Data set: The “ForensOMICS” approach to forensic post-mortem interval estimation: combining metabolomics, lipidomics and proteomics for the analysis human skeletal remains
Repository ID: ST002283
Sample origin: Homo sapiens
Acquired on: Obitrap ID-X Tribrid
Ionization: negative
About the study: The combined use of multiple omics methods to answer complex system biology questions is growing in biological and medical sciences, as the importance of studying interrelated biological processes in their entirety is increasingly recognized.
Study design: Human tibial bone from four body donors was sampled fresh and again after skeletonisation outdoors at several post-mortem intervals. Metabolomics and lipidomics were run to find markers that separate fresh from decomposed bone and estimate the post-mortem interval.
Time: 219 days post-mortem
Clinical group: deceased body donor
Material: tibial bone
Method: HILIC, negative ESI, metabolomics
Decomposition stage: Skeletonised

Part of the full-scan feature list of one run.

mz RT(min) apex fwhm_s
651.497 7.57 7.4e4 4
623.524 7.57 5.0e4 3
825.532 7.57 4.9e4 5
893.518 7.57 3.4e4 6
887.752 7.57 3.2e4 4
892.613 7.58 3.8e4 6
755.535 7.59 4.9e4 6
928.761 7.59 2.9e4 12
873.663 7.59 2.8e4 6
509.492 7.60 9.3e4 6
663.566 7.60 8.4e4 7
570.508 7.60 6.7e4 6
631.524 7.60 5.1e4 5
520.848 7.60 3.0e4 34
662.510 7.60 2.8e4 5
1167.253 7.61 6.0e4 5
878.510 7.61 5.1e4 5
560.479 7.61 3.3e4 5
375.256 7.61 3.2e4 66
748.429 7.61 3.2e4 23
1140.278 7.61 2.9e4 4
1116.257 7.62 1.6e5 5
784.508 7.62 1.2e5 6
810.524 7.62 9.8e4 6
1046.771 7.62 7.1e4 5
852.495 7.62 5.7e4 6
573.523 7.62 4.2e4 14
1170.253 7.62 3.7e4 3
946.497 7.62 2.8e4 3
756.551 7.63 1.5e5 5
640.549 7.63 3.7e4 6
797.398 7.63 3.5e4 23
851.597 7.63 3.0e4 6
526.865 7.63 2.9e4 20
887.460 7.63 2.8e4 6
921.598 7.63 2.8e4 7
482.331 7.64 1.3e5 46
648.368 7.64 1.3e5 82
491.400 7.64 3.7e4 12
774.375 7.64 3.2e4 21
988.469 7.64 2.9e4 4
866.588 7.64 2.7e4 4
710.362 7.64 3.5e4 14
824.540 7.64 3.4e4 7
630.520 7.64 3.0e4 4
765.633 7.65 1.1e5 5
765.575 7.65 8.8e4 43
519.388 7.65 7.4e4 18
902.635 7.65 5.1e4 5
877.550 7.65 4.9e4 26
775.485 7.65 3.7e4 23
491.316 7.65 3.6e4 39
701.585 7.65 3.5e4 4
730.538 7.65 3.4e4 8
439.282 7.66 9.7e4 46
878.661 7.66 9.2e4 33
494.150 7.66 3.6e4 21
477.342 7.66 3.6e4 29
651.368 7.66 3.3e4 52
761.591 7.66 3.1e4 6
796.594 7.67 4.8e4 26
919.596 7.67 3.9e4 14
1071.684 7.67 3.6e4 9
739.535 7.67 3.1e4 16
600.520 7.68 1.5e5 3
617.508 7.68 5.0e4 4
792.581 7.68 3.2e4 5
590.489 7.69 1.3e5 5
601.523 7.69 1.0e5 4
599.524 7.69 9.8e4 5
753.545 7.69 7.5e4 33
668.505 7.69 4.2e4 5
689.582 7.69 3.6e4 5
554.512 7.69 3.1e4 5
580.492 7.69 3.0e4 5
438.287 7.69 2.7e4 17
775.580 7.70 5.7e4 6
723.532 7.70 4.9e4 5
843.566 7.70 4.0e4 5
874.610 7.70 3.7e4 18
972.714 7.70 3.5e4 5
1072.688 7.70 2.7e4 6
977.638 7.71 1.3e5 5
886.750 7.71 1.2e5 6
598.428 7.71 6.4e4 5
605.476 7.71 5.0e4 6
762.563 7.71 3.5e4 9
786.840 7.71 3.4e4 48
536.504 7.72 9.0e4 6
669.311 7.72 7.9e4 6
648.485 7.72 7.8e4 6
729.553 7.72 5.0e4 5
1033.626 7.72 4.5e4 7
694.491 7.73 6.2e4 5
1120.018 7.73 5.8e4 4
700.491 7.73 3.8e4 5
938.661 7.73 3.5e4 6
618.520 7.74 1.4e5 8
676.516 7.74 1.1e5 6
616.428 7.74 9.6e4 6
830.684 7.74 2.9e4 5
781.567 7.74 2.7e4 21
818.589 7.75 1.3e5 6
595.485 7.75 8.3e4 6
1003.654 7.75 8.1e4 3
814.570 7.75 4.1e4 7
578.554 7.75 3.7e4 5
634.470 7.75 3.4e4 6
611.381 7.75 3.4e4 15
724.534 7.75 3.3e4 5
690.532 7.75 3.2e4 6
718.483 7.75 3.1e4 7
566.901 7.75 3.1e4 60
697.575 7.76 6.8e4 7
873.607 7.76 5.2e4 50
699.492 7.76 4.6e4 5
774.603 7.76 4.0e4 10
972.659 7.76 2.7e4 10
509.492 7.77 1.5e5 5
612.518 7.77 1.4e5 5
634.516 7.77 1.3e5 6
535.507 7.77 1.1e5 12
626.538 7.77 1.1e5 9
570.508 7.77 1.0e5 5
777.609 7.77 9.5e4 5
602.490 7.77 7.3e4 5
698.578 7.77 5.4e4 5
840.565 7.77 4.2e4 38
912.602 7.77 3.7e4 20
629.509 7.77 3.1e4 6
775.554 7.77 2.9e4 10
616.505 7.78 4.3e4 7
560.479 7.78 4.2e4 6
712.531 7.78 3.2e4 8
845.600 7.78 3.1e4 10
469.911 7.78 2.7e4 18
661.535 7.79 2.8e4 5
658.560 7.80 1.6e5 4
648.532 7.80 1.2e5 5
704.521 7.80 8.9e4 7
798.423 7.80 6.4e4 37
831.559 7.80 6.2e4 16
466.171 7.81 3.6e4 6
741.601 7.81 2.9e4 10
401.923 7.81 2.8e4 69
488.890 7.81 2.7e4 19
652.561 7.82 1.2e5 6
749.547 7.82 9.8e4 6
919.706 7.82 6.4e4 27
656.882 7.82 5.2e4 75
754.547 7.82 4.8e4 11
608.319 7.82 3.4e4 29
878.553 7.82 3.3e4 25
377.242 7.82 3.2e4 10
729.631 7.82 2.9e4 15
625.542 7.83 1.3e5 6
830.588 7.83 1.2e5 6
873.666 7.83 1.0e5 5
627.539 7.83 7.2e4 11
960.713 7.83 6.2e4 5
747.426 7.83 5.7e4 29
844.602 7.83 5.4e4 5
484.328 7.83 5.1e4 49
651.562 7.83 4.4e4 9
954.650 7.83 3.9e4 20
867.631 7.83 3.0e4 29
787.606 7.83 3.0e4 13
703.560 7.83 2.7e4 4
796.628 7.84 2.9e4 4
689.391 7.85 7.7e4 37
810.716 7.85 4.1e4 7
879.594 7.85 3.8e4 3
613.424 7.85 3.6e4 5
798.523 7.86 8.7e4 6
614.489 7.86 7.6e4 7
681.522 7.86 7.2e4 4
624.518 7.87 1.3e5 7
561.523 7.87 8.9e4 6
537.487 7.87 6.9e4 5
582.543 7.87 5.2e4 5
667.560 7.87 5.1e4 4
689.557 7.87 4.1e4 5
771.583 7.87 3.6e4 5
1085.699 7.87 3.5e4 6
723.407 7.87 3.1e4 27
745.569 7.87 3.0e4 5
813.564 7.87 3.0e4 8
696.537 7.88 1.4e5 5
607.456 7.88 5.8e4 3
711.459 7.88 5.5e4 5
847.650 7.88 3.7e4 5
801.569 7.88 3.6e4 5
597.426 7.88 3.4e4 5
520.391 7.88 2.8e4 22
782.612 7.89 5.0e4 5
632.496 7.89 3.1e4 4
545.455 7.90 1.3e5 5
661.586 7.90 8.1e4 14
789.609 7.90 5.5e4 6
924.650 7.92 1.0e5 7
604.456 7.93 1.2e5 5
617.585 7.93 4.6e4 5
906.630 7.94 9.4e4 5
356.279 7.94 8.9e4 6
638.534 7.94 6.3e4 11
650.533 7.94 4.0e4 7
992.639 7.94 3.1e4 7
531.439 7.94 3.0e4 5
639.537 7.97 3.4e4 11
916.651 7.98 4.7e4 5
810.524 7.99 3.6e4 6
614.534 7.99 3.5e4 5
628.505 8.00 3.4e4 12
512.876 8.00 2.9e4 43
671.581 8.01 7.3e4 5
757.553 8.01 3.5e4 6
898.750 8.01 3.2e4 4
810.643 8.02 1.5e5 6
886.575 8.02 6.4e4 6
890.636 8.03 9.5e4 5
602.517 8.03 6.8e4 6
713.557 8.04 1.4e5 8
471.382 8.04 5.1e4 6
980.577 8.04 5.0e4 6
623.535 8.04 4.5e4 6
605.334 8.04 3.8e4 38
698.500 8.05 1.3e5 6
652.511 8.05 8.3e4 6
1085.698 8.05 4.8e4 6
834.573 8.05 2.8e4 6
912.593 8.06 1.6e5 6
680.581 8.06 1.5e5 5
718.536 8.06 1.4e5 5
801.570 8.06 1.4e5 10
581.524 8.06 1.3e5 5
670.552 8.06 1.1e5 4
571.495 8.06 6.6e4 5
817.557 8.06 3.7e4 5
675.531 8.06 2.9e4 4
895.573 8.07 3.8e4 4
654.565 8.07 3.4e4 5
672.552 8.07 3.2e4 5
695.500 8.07 3.1e4 3
608.451 8.07 3.0e4 6
793.593 8.08 1.0e5 6
484.435 8.08 6.0e4 5
591.461 8.08 5.2e4 6
705.438 8.08 3.4e4 5
491.400 8.08 3.3e4 10
495.361 8.08 3.0e4 14
618.520 8.09 9.7e4 7
581.432 8.09 7.6e4 5
629.553 8.09 7.2e4 7
644.379 8.09 4.5e4 59
678.538 8.09 4.3e4 6
731.569 8.09 4.1e4 6
671.555 8.09 4.1e4 5
440.284 8.09 4.0e4 15
886.750 8.09 3.9e4 5
861.580 8.09 3.6e4 6
377.299 8.09 3.4e4 95
875.612 8.09 3.0e4 11
474.406 8.10 5.2e4 5
645.540 8.10 3.8e4 6
359.261 8.11 3.6e4 53
601.376 8.11 3.0e4 68
628.549 8.12 1.4e5 11
802.576 8.12 7.2e4 11
1060.785 8.12 6.5e4 5
445.219 8.12 3.4e4 37
698.578 8.13 7.2e4 7
721.505 8.13 3.9e4 8
751.622 8.13 2.8e4 6
725.475 8.14 3.8e4 5
735.504 8.15 1.6e5 5
697.575 8.15 1.4e5 7
1190.275 8.15 1.2e5 5
991.652 8.15 7.5e4 6
930.776 8.15 3.7e4 6
710.501 8.16 1.4e5 5
664.511 8.16 9.2e4 5
635.535 8.16 4.2e4 6
853.614 8.16 3.6e4 7
912.767 8.16 2.8e4 5
709.361 8.17 5.1e4 39
978.697 8.18 8.8e4 5
824.540 8.18 6.3e4 6
798.522 8.18 4.3e4 5
678.361 8.18 3.0e4 19
899.638 8.20 3.2e4 8
698.500 8.21 1.2e5 5
652.511 8.21 9.9e4 4
772.374 8.21 7.4e4 36
744.552 8.21 7.0e4 6
690.457 8.21 6.5e4 5
623.536 8.21 4.8e4 4
724.594 8.21 3.9e4 25
821.625 8.21 3.6e4 4
838.555 8.21 3.5e4 4
468.894 8.21 3.0e4 19
662.547 8.22 5.1e4 5
659.482 8.23 8.3e4 5
559.484 8.23 6.9e4 5
969.866 8.23 6.2e4 5
672.576 8.23 6.0e4 4
727.470 8.23 5.8e4 5
708.558 8.23 4.7e4 5
806.587 8.23 3.4e4 6
893.616 8.23 3.3e4 7
712.835 8.23 2.9e4 22
926.780 8.23 2.7e4 9
616.505 8.24 1.5e5 8
677.331 8.24 4.0e4 5
721.450 8.24 2.9e4 3
795.457 8.24 2.7e4 7
626.334 8.25 6.1e4 3
618.502 8.25 3.9e4 6
965.616 8.25 3.0e4 4
617.509 8.26 1.1e5 12
737.591 8.26 8.8e4 5
855.780 8.26 6.9e4 5
484.328 8.26 6.0e4 69
971.871 8.26 3.6e4 6
732.437 8.27 1.3e5 79
625.514 8.27 1.1e5 6
920.647 8.27 3.6e4 3
708.824 8.27 3.6e4 50
824.659 8.27 3.6e4 4
898.631 8.27 3.4e4 5
845.414 8.27 3.2e4 37
642.521 8.28 6.2e4 6
861.665 8.28 5.6e4 5
676.511 8.28 4.2e4 5
495.476 8.29 8.8e4 7
643.524 8.29 7.5e4 10
1017.669 8.29 6.6e4 5
900.591 8.29 5.9e4 3
634.539 8.29 2.9e4 13
627.533 8.30 1.2e5 12
652.550 8.30 8.3e4 7
871.612 8.30 8.1e4 5
722.501 8.30 4.5e4 11
631.601 8.30 3.4e4 10
602.512 8.31 1.1e5 10
763.607 8.31 8.5e4 5
588.510 8.31 7.6e4 5
724.515 8.31 5.8e4 5
678.527 8.31 3.9e4 6
1005.669 8.31 3.7e4 6
589.445 8.31 3.4e4 5
590.508 8.31 3.3e4 5
598.539 8.32 1.5e5 5
1048.733 8.32 4.8e4 4
1074.802 8.32 4.2e4 6
612.388 8.32 3.8e4 23
712.516 8.32 3.3e4 4
700.410 8.32 3.1e4 89
657.539 8.33 4.2e4 5
615.530 8.33 3.7e4 5
797.397 8.33 3.6e4 25
845.631 8.33 3.5e4 14
741.601 8.33 2.9e4 9
686.426 8.34 9.4e4 80
923.644 8.34 8.2e4 5
723.590 8.34 5.9e4 11
430.926 8.34 5.8e4 186
914.781 8.34 5.4e4 6
860.643 8.34 5.0e4 9
714.587 8.35 4.2e4 4
733.582 8.35 4.0e4 26
904.652 8.35 3.2e4 7
685.498 8.35 3.1e4 14
861.580 8.36 5.8e4 9
734.520 8.36 5.7e4 5
991.632 8.36 4.2e4 9
793.594 8.37 1.5e5 7
701.591 8.37 9.2e4 4
704.557 8.37 3.0e4 4
830.644 8.38 1.6e5 5
722.406 8.38 6.0e4 67
789.621 8.38 5.2e4 5
761.582 8.38 4.6e4 9
783.564 8.38 4.2e4 7
1099.715 8.38 3.7e4 7
734.582 8.38 3.2e4 8
715.573 8.39 1.3e5 7
897.627 8.39 5.4e4 7
858.619 8.39 4.2e4 5
377.242 8.39 3.4e4 11
855.560 8.39 3.0e4 11
805.556 8.39 2.8e4 2
815.585 8.40 1.5e5 5
622.539 8.40 8.8e4 5
772.615 8.40 8.8e4 8
612.511 8.40 5.1e4 5
1060.700 8.40 4.8e4 7
883.572 8.40 3.5e4 4
785.627 8.41 5.7e4 8
645.591 8.41 3.9e4 6
885.669 8.41 3.1e4 6
